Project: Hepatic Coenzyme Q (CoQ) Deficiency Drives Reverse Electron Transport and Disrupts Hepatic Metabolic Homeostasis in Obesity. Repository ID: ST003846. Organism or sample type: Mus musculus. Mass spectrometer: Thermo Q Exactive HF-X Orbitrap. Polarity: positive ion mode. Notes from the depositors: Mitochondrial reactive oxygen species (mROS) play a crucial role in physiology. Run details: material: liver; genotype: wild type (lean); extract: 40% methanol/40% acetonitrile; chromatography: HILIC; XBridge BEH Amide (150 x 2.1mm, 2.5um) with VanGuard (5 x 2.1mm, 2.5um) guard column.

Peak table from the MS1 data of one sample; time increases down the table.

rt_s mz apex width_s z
16 115.123 2.4e4 60 -
23 159.149 3.1e4 56 -
28 137.108 1.5e5 13 -
28 326.935 2.4e4 50 -
34 139.972 2.4e4 16 -
42 133.960 5.1e4 63 -
51 137.107 1.5e5 32 -
52 267.885 3.1e4 59 -
52 140.033 2.1e4 18 -
55 310.904 3.4e4 58 -
56 139.973 1.8e4 18 -
58 139.972 2.5e4 35 -
58 144.950 1.8e4 27 -
66 218.034 1.1e5 70 -
66 642.531 9.5e4 7 1
66 685.436 8.1e4 5 -
66 283.206 7.7e4 6 -
66 661.480 5.4e4 7 -
66 433.284 4.3e4 8 -
67 429.373 2.5e5 5 1
67 338.342 2.2e5 5 -
67 613.481 1.9e5 6 1
67 523.451 1.7e5 5 -
67 582.509 1.6e5 5 1
67 285.221 1.5e5 6 -
67 687.496 1.4e5 7 1
67 267.211 1.3e5 6 -
67 293.248 1.1e5 5 -
67 689.512 1.1e5 6 1
67 541.462 1.0e5 5 -
67 311.258 1.0e5 6 -
67 226.180 9.2e4 5 -
67 228.196 9.0e4 5 -
67 637.481 8.9e4 5 1
67 591.499 8.4e4 5 -
67 606.509 8.4e4 5 1
67 934.734 7.3e4 6 1
67 119.086 6.7e4 6 -
67 630.509 6.3e4 5 -
67 131.086 5.7e4 8 -
67 867.518 5.4e4 6 -
67 655.470 5.0e4 5 -
67 587.465 5.0e4 5 -
67 960.750 4.8e4 5 -
67 679.470 4.5e4 7 -
67 699.567 4.2e4 7 -
67 117.070 4.1e4 5 -
67 105.070 4.0e4 5 -
67 95.050 3.9e4 5 -
67 175.148 3.7e4 5 -
67 622.541 3.7e4 5 -
67 652.552 3.6e4 5 -
67 123.117 3.6e4 6 -
67 223.064 3.5e4 5 -
67 675.567 3.4e4 5 -
67 950.728 3.3e4 7 -
67 299.201 2.4e4 5 -
69 641.512 2.5e5 5 1
69 660.558 2.3e5 6 1
69 638.574 2.1e5 5 1
69 575.503 2.0e5 5 1
69 367.336 1.7e5 4 -
69 617.514 1.5e5 5 1
69 369.352 1.4e5 5 -
69 662.573 1.4e5 5 1
69 584.525 1.3e5 5 1
69 936.750 1.3e5 6 1
69 686.574 1.2e5 5 1
69 952.745 9.3e4 6 1
69 408.238 8.8e4 5 -
69 91.055 8.6e4 8 -
69 424.233 8.3e4 5 -
69 631.470 6.7e4 6 -
69 920.755 6.5e4 6 -
69 301.216 6.4e4 5 -
69 145.101 6.3e4 5 -
69 95.086 6.2e4 6 -
69 589.481 6.0e4 6 -
69 440.228 5.9e4 5 -
69 263.237 5.9e4 5 -
69 118.065 5.5e4 5 -
69 601.519 5.2e4 5 -
69 449.265 5.1e4 5 -
69 392.243 4.8e4 5 -
69 665.514 4.6e4 5 -
69 918.739 4.5e4 5 -
69 700.627 3.6e4 7 -
69 962.765 3.3e4 5 -
69 667.530 3.1e4 5 -
69 107.086 2.7e4 5 -
70 109.102 7.6e4 5 -
70 651.567 5.7e4 6 -
70 109.065 2.3e4 6 -
73 858.603 2.2e5 5 -
73 802.537 2.1e5 5 -
73 864.622 1.6e5 26 -
73 806.152 1.2e5 5 -
73 115.054 1.2e5 9 -
73 866.590 7.3e4 5 -
74 794.605 2.2e5 8 1
74 152.026 1.7e5 13 -
74 852.612 1.7e5 7 -
74 166.042 1.0e5 13 -
74 237.194 8.7e4 6 -
74 240.231 7.6e4 9 -
75 189.047 2.4e5 8 -
75 714.508 2.3e5 5 1
75 854.626 2.1e5 6 1
75 165.010 2.0e5 9 -
75 826.595 1.9e5 6 -
75 768.590 1.7e5 6 1
75 788.543 1.7e5 8 -
75 816.574 1.7e5 8 -
75 870.549 1.6e5 6 1
75 758.945 1.5e5 5 -
75 222.068 1.5e5 5 -
75 342.051 1.3e5 27 -
75 151.031 1.2e5 6 -
75 842.590 1.0e5 7 -
75 191.044 9.6e4 13 -
75 86.097 5.4e4 17 -
76 165.047 2.1e5 9 -
76 828.612 1.7e5 6 -
76 252.079 1.4e5 16 -
76 758.185 1.4e5 6 -
76 141.010 1.4e5 5 -
76 748.528 1.0e5 16 -
76 344.049 8.1e4 22 -
76 902.540 7.3e4 8 -
76 238.042 6.9e4 18 -
76 238.142 6.5e4 22 -
76 129.070 5.2e4 19 -
78 237.965 1.7e5 13 3
78 206.073 9.7e4 9 -
78 796.526 8.9e4 23 -
78 154.023 6.2e4 16 -
79 370.295 2.1e5 6 -
79 256.091 1.9e5 18 -
79 902.575 9.6e4 9 -
79 979.677 8.9e4 14 -
79 120.081 7.6e4 15 -
79 248.063 7.5e4 21 -
79 477.191 6.8e4 9 -
80 236.084 1.5e5 17 -
80 159.970 1.4e5 14 -
80 321.131 1.1e5 9 -
80 154.005 8.7e4 18 -
80 399.770 7.7e4 15 -
80 369.352 6.2e4 17 -
80 423.263 5.9e4 11 -
80 437.236 5.1e4 11 -
82 398.762 2.2e5 14 2
82 246.066 2.1e5 18 -
82 255.981 2.1e5 14 -
82 214.954 1.7e5 11 -
82 199.039 1.6e5 32 -
82 393.209 1.6e5 13 -
82 277.105 1.6e5 14 -
82 296.957 1.6e5 14 -
82 185.021 1.5e5 17 -
82 414.954 1.0e5 14 -
82 336.067 1.0e5 15 -
82 241.082 8.5e4 11 -
82 213.970 8.4e4 15 -
82 172.944 8.0e4 13 -
82 125.025 7.1e4 11 -
82 209.073 4.2e4 13 -
82 176.983 3.4e4 13 -
83 441.214 1.6e5 13 -
83 142.035 1.3e5 15 -
83 274.975 1.3e5 13 -
83 184.046 1.2e5 14 -
83 116.986 8.4e4 15 -
83 412.778 7.7e4 10 -
83 238.157 6.0e4 14 -
83 410.762 5.7e4 12 -
83 181.974 4.1e4 17 -
83 458.203 3.1e4 6 -
83 341.228 3.0e4 9 -
84 520.125 2.4e5 19 1
84 789.618 2.3e5 10 -
84 242.075 1.8e5 33 -
84 876.560 1.5e5 14 1
84 856.538 1.1e5 18 1
84 241.049 8.4e4 12 -
84 140.999 8.1e4 8 -
84 240.030 7.7e4 7 -
84 139.018 7.5e4 13 -
84 636.556 7.0e4 17 -
84 809.516 6.8e4 9 -
84 844.525 5.5e4 21 -
84 330.033 5.4e4 19 -
84 797.529 5.1e4 14 1
84 339.963 4.5e4 12 -
84 537.114 4.3e4 10 -
84 139.972 4.0e4 6 -
84 222.054 3.9e4 10 -
84 164.053 3.6e4 11 -
85 112.979 2.2e5 15 -
85 505.134 2.0e5 19 1
85 508.107 1.5e5 12 1
85 331.027 1.0e5 22 -
85 627.535 9.7e4 8 -
85 840.622 8.7e4 26 1
85 808.513 7.4e4 21 -
85 658.541 6.6e4 15 -
85 837.547 6.6e4 10 -
85 183.025 5.7e4 18 -
85 220.992 5.7e4 13 -
85 496.957 5.5e4 12 -
85 904.538 5.5e4 14 -
85 525.095 5.2e4 11 -
85 176.023 4.6e4 18 -
85 198.951 4.4e4 5 -
85 221.232 4.1e4 17 -
85 219.018 3.1e4 10 -
87 506.109 1.3e5 15 -
87 126.022 6.7e4 12 -
87 102.969 6.4e4 12 -
87 140.997 6.0e4 15 -
87 524.120 5.3e4 15 -
87 140.032 4.5e4 14 -
87 638.572 4.5e4 17 -
87 328.205 4.3e4 18 -
88 420.971 1.3e5 14 -
88 243.093 1.2e5 21 -
88 167.049 8.0e4 14 -
88 282.014 7.9e4 13 -
88 179.995 7.1e4 19 -
88 378.960 6.8e4 14 -
88 142.006 6.4e4 13 -
88 96.958 5.0e4 15 -
88 365.157 4.8e4 15 -
88 362.929 4.6e4 14 -
88 320.918 4.1e4 14 -
89 138.968 2.1e5 27 -
89 158.973 2.0e5 23 -
89 121.966 1.1e5 10 -
89 516.299 8.8e4 16 -
89 857.586 7.5e4 27 -
89 184.971 6.5e4 12 -
89 339.971 6.5e4 13 -
89 175.985 5.1e4 13 -
89 892.654 4.1e4 20 -
89 541.109 4.0e4 11 -
89 608.525 3.3e4 11 -
90 218.108 2.1e5 17 -
90 269.227 3.8e4 8 -
90 769.591 3.4e4 19 -
90 147.992 2.7e4 12 -
92 429.981 3.9e4 13 -
92 178.960 3.9e4 18 -
92 820.621 2.7e4 6 -
93 431.978 4.4e4 21 -
93 162.929 4.0e4 19 -
93 265.887 3.9e4 13 -
93 162.969 3.8e4 18 -
93 869.658 3.4e4 20 -
93 415.965 2.9e4 17 -
93 866.638 2.5e4 12 -
93 849.620 2.4e4 16 -
93 140.033 2.3e4 12 -
94 345.043 9.3e4 27 -
94 842.638 6.6e4 17 -
94 852.560 4.4e4 10 -
94 102.128 3.1e4 17 -
94 365.086 2.9e4 19 -
96 223.117 2.4e5 9 -
96 238.168 9.6e4 12 -
96 238.302 2.8e4 9 -
96 758.957 2.6e4 9 -
96 433.976 2.6e4 10 -
96 221.292 2.4e4 9 -
97 701.631 3.4e4 15 -
97 749.532 2.2e4 9 -
98 414.990 4.3e4 16 -
98 102.092 3.7e4 15 -
98 163.075 3.0e4 20 -
98 286.943 2.8e4 21 -
100 412.992 4.3e4 24 -
100 267.885 3.7e4 13 -
100 164.007 2.9e4 17 -
101 244.932 5.3e4 24 -
101 145.979 3.7e4 20 -
101 322.848 2.9e4 12 -
101 141.983 2.5e4 12 -
101 243.079 2.2e4 8 -
101 795.070 2.0e4 10 -
102 700.628 5.8e4 19 -
102 420.332 2.5e4 13 -
102 283.032 2.3e4 10 -
103 787.508 2.9e4 8 -
103 89.072 2.0e4 9 -
105 824.557 3.5e4 17 -
105 413.266 2.7e4 12 -
105 251.185 2.7e4 13 -
105 195.057 2.6e4 8 -
105 269.966 2.6e4 11 -
105 392.288 2.5e4 11 -
105 326.844 2.3e4 8 -
106 358.368 8.0e4 16 1
106 276.940 3.9e4 9 -
106 274.941 3.5e4 11 -
106 234.918 3.4e4 12 -
106 267.968 2.7e4 13 -
106 187.957 2.4e4 9 -
106 174.128 2.2e4 7 -
108 254.071 1.3e5 19 -
108 371.316 1.0e5 181 1
108 202.922 4.0e4 17 -
108 426.988 2.5e4 17 -
108 144.928 2.4e4 9 -
108 212.897 2.1e4 9 -
108 177.981 1.8e4 9 -
110 256.300 2.2e5 4 -
110 794.606 1.9e5 5 1
110 860.617 1.6e5 5 1
110 822.565 1.5e5 7 -
110 762.507 1.5e5 9 -
110 104.107 1.2e5 15 -
110 802.537 8.9e4 9 -
110 818.569 8.6e4 8 -
110 815.561 6.2e4 9 -
110 139.123 4.8e4 170 -
112 862.633 2.4e5 6 1
112 738.508 2.2e5 5 1
112 542.322 2.1e5 5 -
112 828.612 1.9e5 5 1
112 811.668 1.9e5 7 -
112 746.606 1.6e5 6 1
112 253.100 1.5e5 5 -
112 854.626 1.4e5 5 1
112 731.606 1.4e5 5 -
112 902.575 1.3e5 6 -
112 852.559 1.2e5 6 -
112 706.539 1.2e5 7 -
112 599.504 1.1e5 5 -
112 824.617 1.0e5 9 1
112 714.508 1.0e5 6 -
112 758.191 9.9e4 8 -
112 854.570 9.7e4 6 1
112 819.573 7.8e4 8 -
112 720.591 7.0e4 8 -
112 724.528 6.6e4 8 -
112 690.507 6.4e4 11 -
112 890.577 5.5e4 6 -
112 788.523 5.4e4 9 -
112 864.568 3.0e4 14 -
112 101.116 2.6e4 13 -
113 531.310 2.4e5 5 -
113 480.278 2.3e5 7 1
113 787.669 2.2e5 8 1
113 887.565 1.7e5 8 1
113 498.289 1.2e5 10 -
113 840.623 8.0e4 13 -
113 398.762 7.2e4 12 -
113 856.537 6.5e4 9 -
113 880.590 6.3e4 5 -
113 237.106 5.1e4 9 -
113 752.560 3.9e4 8 -
113 200.005 3.0e4 61 -
113 100.076 2.2e4 11 -
114 844.654 1.1e5 15 1
114 305.132 7.7e4 7 -
114 400.116 7.4e4 6 -
114 820.492 6.0e4 12 -
114 167.154 4.5e4 81 -
114 412.778 2.9e4 15 -
115 526.314 1.5e5 4 -
115 124.025 1.2e5 53 -
115 818.639 1.1e5 12 1
115 256.964 1.1e5 24 -
115 864.622 9.5e4 12 1
115 621.304 5.5e4 4 -
115 222.055 2.7e4 89 -
115 437.236 2.6e4 33 -
117 538.281 9.8e4 12 -
117 321.131 8.9e4 46 -
117 214.954 3.8e4 22 -
117 869.658 3.4e4 8 -
117 213.970 2.7e4 18 -
118 583.324 1.7e5 4 -
118 127.013 2.1e4 25 -
119 130.159 1.6e5 15 -
119 344.985 1.6e5 24 -
119 296.957 7.0e4 27 -
119 328.233 2.9e4 35 -
119 176.983 2.5e4 24 -
119 858.526 2.3e4 14 -
121 130.086 2.3e5 7 -
121 235.033 1.6e5 7 -
121 341.048 2.1e4 15 -
121 278.956 1.9e4 45 -
122 153.066 2.5e5 5 -
122 297.202 8.2e4 20 -
122 161.092 7.1e4 5 -
122 144.066 6.5e4 5 -
122 439.262 4.6e4 11 -
122 341.228 2.7e4 19 -
122 102.969 2.4e4 137 -
